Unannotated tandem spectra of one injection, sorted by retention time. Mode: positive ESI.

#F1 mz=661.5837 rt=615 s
Major (10-100%): 99.853,158.965,172.119,173.112,221.113,288.914,303.172,323.181,335.062,358.254,407.278,408.322,409.263,524.828,524.982,529.775,593.938,615.435

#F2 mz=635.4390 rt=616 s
Minor (0-10%): 473.231
Major (10-100%): 158.963,226.951,362.928,430.913,459.216,460.220,461.232,462.237,519.248,533.252,535.267,561.285,562.287,563.298,564.302,607.296,608.299

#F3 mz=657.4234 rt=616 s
Major (10-100%): 105.067,236.154,252.873,277.221,330.236,335.259,385.187,389.859,391.976,407.280,469.202,470.193,524.827,539.234,586.284,621.393,624.751,630.943

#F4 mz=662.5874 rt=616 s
Major (10-100%): 111.109,211.208,213.109,235.128,252.879,257.831,301.172,320.860,362.928,388.846,407.279,500.185,524.825,538.923,559.396,560.401,659.304,660.310

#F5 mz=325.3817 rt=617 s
Minor (0-10%): 103.985,118.964,135.047,175.108,202.880,209.123,245.884,249.189,282.236,283.309,285.298,293.184
Major (10-100%): 156.992,161.095,276.096,284.293

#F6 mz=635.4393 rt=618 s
Minor (0-10%): 362.928,459.216,462.238,473.229,487.247,534.257,565.308
Major (10-100%): 226.951,430.914,460.225,461.231,533.258,535.268,561.284,562.289,563.299,564.303,607.291

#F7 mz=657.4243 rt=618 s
Major (10-100%): 135.003,158.965,184.893,253.878,319.221,320.859,466.545,475.336,524.828,539.242,540.239,585.280,592.890,620.926,630.827,635.423,640.474,654.401

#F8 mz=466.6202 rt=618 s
Major (10-100%): 244.049,268.228,355.247,385.190,427.346,430.292,435.160,442.156,451.358,463.306,464.262

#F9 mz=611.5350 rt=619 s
Major (10-100%): 158.965,200.953,226.949,235.136,238.916,269.866,294.046,362.919,399.281,442.859,445.900,518.572,576.384,582.404,608.367,608.941,609.079,609.427

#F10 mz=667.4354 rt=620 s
Major (10-100%): 148.034,158.964,226.948,362.921,465.227,480.249,501.224,503.249,504.250,549.284,575.264,580.300,593.276,594.280,607.295,608.299,635.287,665.323

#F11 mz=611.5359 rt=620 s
Major (10-100%): 158.963,226.948,243.173,268.958,282.311,301.199,302.215,336.927,337.038,337.934,404.914,477.151,542.707,571.407,582.404,601.904,608.625,609.311

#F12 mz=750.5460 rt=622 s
Minor (0-10%): 107.051,186.134,298.914,356.936,388.850,519.366,679.479,686.130,710.447,713.489
Major (10-100%): 226.952,362.933,695.335,709.380,710.381,711.383,712.386,747.840

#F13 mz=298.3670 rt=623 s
Major (10-100%): 151.862,184.884,185.884,252.876,264.865,265.173,279.052

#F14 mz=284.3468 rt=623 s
Major (10-100%): 46.999,100.112,182.197,186.186,190.923,222.903,243.884,246.898,266.288,268.299

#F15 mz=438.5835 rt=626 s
Major (10-100%): 90.089,93.073,186.898,214.248,228.270,237.955,242.285,243.285,301.179,339.766,357.154,371.158,400.260,406.201,406.722,422.232,422.424,436.493

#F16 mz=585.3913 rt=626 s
Major (10-100%): 107.962,158.967,174.939,226.951,242.922,254.138,329.072,400.905,430.911,461.274,469.213,519.851,549.300,582.400,582.594,582.900,583.408,583.615

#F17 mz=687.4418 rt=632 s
Major (10-100%): 143.110,158.964,195.131,286.174,380.899,511.209,520.441,527.201,528.202,542.230,543.226,597.059,641.273,642.285,643.288,644.296,684.448,685.438

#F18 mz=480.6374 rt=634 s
Major (10-100%): 107.967,121.069,135.058,143.091,159.975,190.997,235.790,242.919,284.809,309.257,372.177,414.277,441.297,442.296,463.884,477.416,477.759,478.348

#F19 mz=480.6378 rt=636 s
Major (10-100%): 122.054,129.985,210.113,226.961,255.294,256.296,265.970,343.129,344.136,376.036,384.202,393.193,441.297,442.295,476.259,477.246,478.285,478.507

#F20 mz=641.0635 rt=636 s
Major (10-100%): 174.933,179.143,226.951,243.943,271.722,276.088,301.189,324.220,372.157,418.299,454.372,474.173,497.312,573.406,611.423,627.676,638.296,639.398

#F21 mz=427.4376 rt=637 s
Major (10-100%): 139.148,171.114,203.188,211.155,226.951,253.193,257.198,269.190,271.206,272.207,289.220,325.251,343.263,357.152,385.173,409.343,424.490,425.286

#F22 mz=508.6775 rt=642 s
Major (10-100%): 158.982,202.902,218.925,229.796,232.134,254.280,257.273,306.897,323.872,371.157,394.238,439.148,441.109,441.145,471.793,483.936,506.528,506.558

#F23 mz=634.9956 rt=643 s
Minor (0-10%): 186.115,359.270,363.927,461.230,563.294,604.363
Major (10-100%): 158.963,226.951,272.698,294.940,362.928,430.913,431.913,498.912,561.289,562.289,631.425,633.415

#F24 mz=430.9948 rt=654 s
Minor (0-10%): 62.927,111.086,157.115,167.104,176.921,184.887,185.131,226.197,298.993,311.293,320.861,362.923,411.361,429.313
Major (10-100%): 158.964,226.951,227.958,429.370

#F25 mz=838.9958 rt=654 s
Minor (0-10%): 294.937,331.230,362.928,363.897,413.349,485.579,498.902,567.881,572.991,702.863,770.857,819.550
Major (10-100%): 158.964,226.951,430.916,566.887,634.874,703.858

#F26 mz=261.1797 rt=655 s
Major (10-100%): 45.903,178.991,188.991,194.869,212.859,221.870,223.102,224.113,259.017,259.120,259.155,259.289

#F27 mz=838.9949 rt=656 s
Minor (0-10%): 100.097,149.127,200.948,216.923,363.934,498.903,566.895,634.878,663.526,814.164
Major (10-100%): 158.964,226.951,294.940,362.924,430.913,567.887,702.854,770.855

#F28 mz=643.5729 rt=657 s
Minor (0-10%): 317.013,318.882,336.957,449.811,471.306,611.348
Major (10-100%): 158.968,200.957,208.944,226.951,254.137,320.860,566.898,611.412,640.442,640.945,641.447,641.944

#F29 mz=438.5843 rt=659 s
Major (10-100%): 113.057,214.121,214.250,242.283,254.883,282.844,284.301,297.110,301.168,308.994,313.864,371.166,372.165,373.198,426.296,435.207,436.221,436.475

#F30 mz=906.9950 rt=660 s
Major (10-100%): 159.985,226.951,294.935,324.166,362.923,421.226,430.910,430.947,471.343,494.570,498.892,519.378,634.873,635.862,702.873,705.252,770.846,856.602

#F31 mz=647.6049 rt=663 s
Major (10-100%): 158.963,253.874,271.158,281.293,282.315,317.243,335.215,391.241,429.202,433.317,447.911,473.220,475.300,484.764,494.561,521.748,611.427,645.814

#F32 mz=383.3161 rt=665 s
Minor (0-10%): 91.938,135.012,165.035,206.061,217.097,228.087,259.141,260.153,263.152,274.158,315.214,322.840,345.218,380.394
Major (10-100%): 231.117,342.221,343.223,344.222

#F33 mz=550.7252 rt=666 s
Minor (0-10%): 226.949,242.927,243.944,245.154,298.348,315.182,317.947,368.135,385.147,452.514,508.550,515.316,518.327,521.314,548.583
Major (10-100%): 442.216,497.278,498.284

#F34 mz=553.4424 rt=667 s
Minor (0-10%): 97.028,115.966,122.059,226.952,298.342,431.102,441.216,499.284,500.300,500.785,534.544,535.556,538.322,551.362,551.630
Major (10-100%): 497.278,498.280,550.630

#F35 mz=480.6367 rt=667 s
Major (10-100%): 122.948,171.066,216.926,218.832,226.952,228.238,242.290,254.281,256.268,256.303,284.296,295.211,314.084,390.335,414.909,417.016,441.347,478.540

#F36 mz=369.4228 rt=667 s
Minor (0-10%): 137.983,144.103,173.120,184.889,226.950,298.306,308.366,309.340,312.327,367.185,367.231
Major (10-100%): 252.876,282.314,283.319,308.333,326.341,327.342,352.361

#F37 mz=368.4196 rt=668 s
Minor (0-10%): 144.097,145.998,180.921,233.072,240.891,251.989,282.242,298.312,301.173,308.328,313.332,314.340,323.332,327.340
Major (10-100%): 282.315,283.317,326.339,368.421

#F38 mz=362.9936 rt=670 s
Minor (0-10%): 45.039,92.125,199.991,229.097,252.883,263.129,277.134,307.866,316.238,319.053,327.388,360.337,361.214
Major (10-100%): 158.964,159.973,226.951,361.140

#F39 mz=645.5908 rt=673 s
Major (10-100%): 155.028,199.057,226.951,245.178,392.274,395.223,487.287,516.379,518.390,519.368,519.401,557.387,559.400,599.419,600.438,605.366,627.454,628.465

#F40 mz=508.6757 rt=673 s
Major (10-100%): 135.002,158.967,173.135,226.952,236.266,270.320,294.947,301.721,306.897,363.775,370.960,371.162,392.680,439.148,440.145,453.795,505.407,506.564

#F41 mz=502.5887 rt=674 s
Major (10-100%): 137.912,158.960,159.962,162.943,221.148,226.949,227.951,252.878,264.868,320.865,363.919,388.849,431.360,437.240,437.353,499.355,500.367,500.517

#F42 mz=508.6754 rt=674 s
Major (10-100%): 116.107,175.041,226.949,265.111,282.319,285.336,309.036,371.165,372.164,438.239,447.905,474.827,492.545,493.535,498.898,505.513,506.555,507.142

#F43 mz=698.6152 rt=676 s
Minor (0-10%): 243.185,263.042,265.251,391.242,427.267,582.903,631.496,660.441,689.861,696.502,696.647
Major (10-100%): 158.964,226.950,362.928,430.915,498.901,566.883,634.880

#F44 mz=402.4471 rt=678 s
Major (10-100%): 105.068,132.080,134.100,150.013,150.089,159.118,200.951,226.958,240.265,269.065,283.266,318.176,333.206,354.376,361.778,361.983,399.299,400.313

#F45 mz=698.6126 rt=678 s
Major (10-100%): 158.961,218.125,221.121,226.951,310.914,317.179,362.923,430.912,498.903,562.854,566.885,568.884,629.467,630.475,633.547,634.862,658.406,696.643

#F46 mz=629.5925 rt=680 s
Major (10-100%): 158.969,175.033,212.088,224.063,226.950,306.227,317.209,362.925,371.172,420.871,477.246,487.050,533.282,572.377,624.649,625.637,627.389,627.492

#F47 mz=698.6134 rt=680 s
Minor (0-10%): 634.897
Major (10-100%): 158.963,226.951,294.935,362.927,399.272,430.913,431.915,498.904,512.374,558.864,566.889,629.469,630.470,631.473,695.097,696.130,698.612

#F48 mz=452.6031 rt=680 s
Major (10-100%): 171.125,209.168,216.919,228.270,244.291,248.062,254.280,258.294,261.042,300.171,325.339,354.815,369.138,371.176,385.017,385.226,408.417,450.742

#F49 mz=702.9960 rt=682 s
Minor (0-10%): 90.976,294.936,298.003,375.003,689.876
Major (10-100%): 158.963,226.951,362.923,430.913,431.920,498.903,566.888,669.457,670.469,698.990,699.486,699.996,700.503

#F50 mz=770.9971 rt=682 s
Major (10-100%): 123.945,136.100,158.962,200.965,207.136,226.868,226.953,227.950,362.929,363.935,430.912,498.903,500.906,561.344,566.888,634.885,757.516,768.758

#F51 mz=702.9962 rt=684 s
Minor (0-10%): 336.235,567.886,700.503
Major (10-100%): 158.963,226.951,227.956,362.927,430.913,431.910,494.559,498.900,566.890,634.870,669.959,698.987,699.490,700.003,701.386

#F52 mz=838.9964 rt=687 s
Minor (0-10%): 121.007,227.949,349.055,364.212,480.559,620.726,699.031,790.041,820.057
Major (10-100%): 158.964,226.952,362.926,430.914,498.902,566.886,634.879,702.868,770.859

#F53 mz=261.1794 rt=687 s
Major (10-100%): 164.114,178.084,178.990,188.121,228.222,233.114,259.116

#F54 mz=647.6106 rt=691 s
Major (10-100%): 138.026,211.057,226.950,247.133,323.185,351.254,407.281,430.917,477.343,478.359,507.369,511.367,518.390,559.399,560.401,629.473,630.491,645.469

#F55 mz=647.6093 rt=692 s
Major (10-100%): 198.046,226.950,317.205,384.243,394.265,407.275,477.352,478.370,507.360,518.396,529.398,559.395,560.401,561.404,629.472,630.481,631.492,645.480

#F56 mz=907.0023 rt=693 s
Minor (0-10%): 339.192,363.926,401.225,494.570,576.462,881.575,903.551,904.635
Major (10-100%): 158.965,226.952,294.942,362.936,430.916,498.904,566.885,634.878,702.868,770.849

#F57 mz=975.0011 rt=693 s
Major (10-100%): 186.117,226.952,275.064,290.046,320.223,362.925,430.915,446.890,466.531,467.544,566.887,634.875,702.864,770.847,838.844,906.878,970.756,971.703

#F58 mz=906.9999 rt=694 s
Minor (0-10%): 132.082,294.940,431.911,440.871,540.838,634.873,838.849,903.589
Major (10-100%): 158.965,200.952,226.952,294.932,362.929,430.911,498.906,566.884,702.865,770.852

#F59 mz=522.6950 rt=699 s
Major (10-100%): 133.085,158.966,184.896,252.873,254.290,270.314,271.320,288.186,320.854,321.872,417.355,430.918,455.105,479.730,505.098,514.330,519.260,520.580

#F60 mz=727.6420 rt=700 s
Major (10-100%): 200.955,226.951,270.971,320.866,385.186,388.858,494.574,524.820,546.457,585.465,592.814,661.452,685.434,686.434,707.441,725.563,725.638,726.133

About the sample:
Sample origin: Cyanobacteria
MS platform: maXis
Preparation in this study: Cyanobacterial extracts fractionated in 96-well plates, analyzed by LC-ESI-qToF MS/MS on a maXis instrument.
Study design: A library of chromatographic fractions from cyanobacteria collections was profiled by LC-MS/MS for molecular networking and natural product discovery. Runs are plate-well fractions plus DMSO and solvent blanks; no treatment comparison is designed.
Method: LC-ESI-qToF MS/MS, maXis
Project: Cyanobacteria
